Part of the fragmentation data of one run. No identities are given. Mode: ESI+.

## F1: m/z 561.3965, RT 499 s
561.398 (100), 559.437 (5), 559.374 (12), 558.498 (5), 323.147 (3), 293.134 (3), 222.119 (4)

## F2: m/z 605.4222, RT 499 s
605.424 (100), 603.403 (9), 293.130 (5), 291.152 (4), 251.125 (4), 237.106 (4), 205.086 (4)

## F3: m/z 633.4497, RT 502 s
633.454 (100), 631.568 (15), 631.434 (5), 431.289 (5), 329.159 (10), 307.150 (5), 267.122 (5), 197.077 (5), 183.060 (6), 181.080 (8)

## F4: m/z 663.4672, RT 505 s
663.466 (100), 661.339 (7), 551.329 (4), 329.158 (5), 295.154 (5), 279.122 (4), 223.094 (4), 197.081 (4), 181.047 (5), 165.052 (4)

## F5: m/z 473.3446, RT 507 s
473.344 (100), 471.340 (8), 471.295 (4), 399.195 (3)

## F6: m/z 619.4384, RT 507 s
619.440 (100), 617.544 (16), 617.443 (8), 558.018 (7), 539.999 (5), 477.991 (4), 313.171 (3), 195.097 (2), 181.086 (2)

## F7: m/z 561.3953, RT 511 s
561.397 (100), 559.463 (3), 559.392 (7), 559.345 (4), 503.294 (3), 431.353 (3), 313.166 (3), 235.135 (3)

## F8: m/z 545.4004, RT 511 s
545.400 (100), 543.436 (4), 543.384 (6), 237.106 (5), 181.086 (6)

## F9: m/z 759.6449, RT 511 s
759.647 (100), 757.618 (7), 697.651 (7), 618.555 (6), 617.558 (12), 603.530 (8), 237.111 (6), 195.101 (6), 193.075 (6), 181.078 (7)

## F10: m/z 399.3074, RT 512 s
399.308 (100), 255.119 (6), 210.082 (3), 209.076 (3)

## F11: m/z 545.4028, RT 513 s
545.402 (100), 543.435 (5), 543.394 (5), 445.360 (3), 255.122 (5), 181.077 (3), 179.066 (3)

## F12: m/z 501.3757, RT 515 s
501.376 (100), 499.360 (6), 253.102 (3), 237.112 (5), 221.112 (5), 193.079 (3), 183.061 (3), 181.083 (4)

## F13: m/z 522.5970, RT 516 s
522.596 (100), 519.370 (3), 295.148 (3), 293.137 (3), 279.158 (4), 193.087 (3), 181.083 (3), 179.062 (3), 177.088 (3), 163.073 (3)

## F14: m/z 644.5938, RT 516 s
644.596 (100), 641.529 (7), 329.156 (10), 313.154 (7), 304.259 (44), 269.135 (9), 253.140 (6), 209.075 (6), 197.082 (8), 195.094 (8)

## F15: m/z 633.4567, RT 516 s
633.453 (100), 631.555 (14), 631.477 (9), 329.160 (7), 314.307 (13), 296.292 (6), 251.127 (4)

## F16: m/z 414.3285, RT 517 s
414.326 (100), 209.078 (18)

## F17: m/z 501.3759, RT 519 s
501.377 (100), 369.190 (5), 295.153 (4), 255.120 (4), 237.109 (4), 221.109 (3), 195.097 (3), 181.081 (5)

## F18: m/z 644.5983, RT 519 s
644.598 (100), 641.597 (7), 305.263 (14), 304.263 (41), 267.118 (9), 255.123 (7), 253.105 (7), 251.089 (7), 197.078 (7), 181.087 (11)

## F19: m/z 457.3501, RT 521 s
457.351 (100), 455.332 (4), 195.100 (4), 183.063 (4)

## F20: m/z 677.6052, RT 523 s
677.605 (100), 675.553 (3), 675.356 (3), 399.321 (3), 329.161 (4), 237.112 (2), 195.099 (3)

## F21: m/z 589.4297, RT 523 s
589.430 (100), 587.470 (4), 329.162 (5)

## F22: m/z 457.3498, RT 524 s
457.350 (100), 255.118 (3), 251.085 (4), 237.113 (5), 207.100 (3), 195.100 (4), 193.079 (3), 179.069 (3)

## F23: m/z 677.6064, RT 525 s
677.607 (100), 381.196 (3), 237.110 (5), 209.078 (4)

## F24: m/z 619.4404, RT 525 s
619.439 (100), 617.450 (4), 558.015 (3), 540.013 (5), 329.153 (3), 282.280 (4), 191.104 (2)

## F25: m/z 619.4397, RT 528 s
619.438 (100), 617.420 (7), 617.322 (4), 558.018 (5), 540.003 (4), 475.991 (3), 393.964 (3), 329.158 (3), 209.081 (4), 195.097 (3)

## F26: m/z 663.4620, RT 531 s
663.464 (100), 661.549 (4), 661.455 (5), 661.342 (4), 660.606 (4), 343.339 (15), 342.336 (38), 325.333 (4), 324.327 (30)

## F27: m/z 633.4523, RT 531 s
633.454 (100), 631.453 (6), 335.146 (5), 329.154 (8), 296.294 (4)

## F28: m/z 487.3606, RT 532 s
487.361 (100), 485.340 (2), 485.283 (3)

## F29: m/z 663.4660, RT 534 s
663.463 (100), 661.457 (7), 343.341 (8), 342.335 (18), 325.328 (4), 324.325 (9), 181.083 (5), 179.068 (4)

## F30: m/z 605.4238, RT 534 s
605.424 (100), 603.406 (7), 325.158 (6)

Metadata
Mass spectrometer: maXis
Sample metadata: material: synthetic acyl ester mixture with fatty acid C23:0; method: LC-MS/MS, maXis Q-ToF, positive mode; run type: standard
Data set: Synthetic mixtures of acyl esters
MassIVE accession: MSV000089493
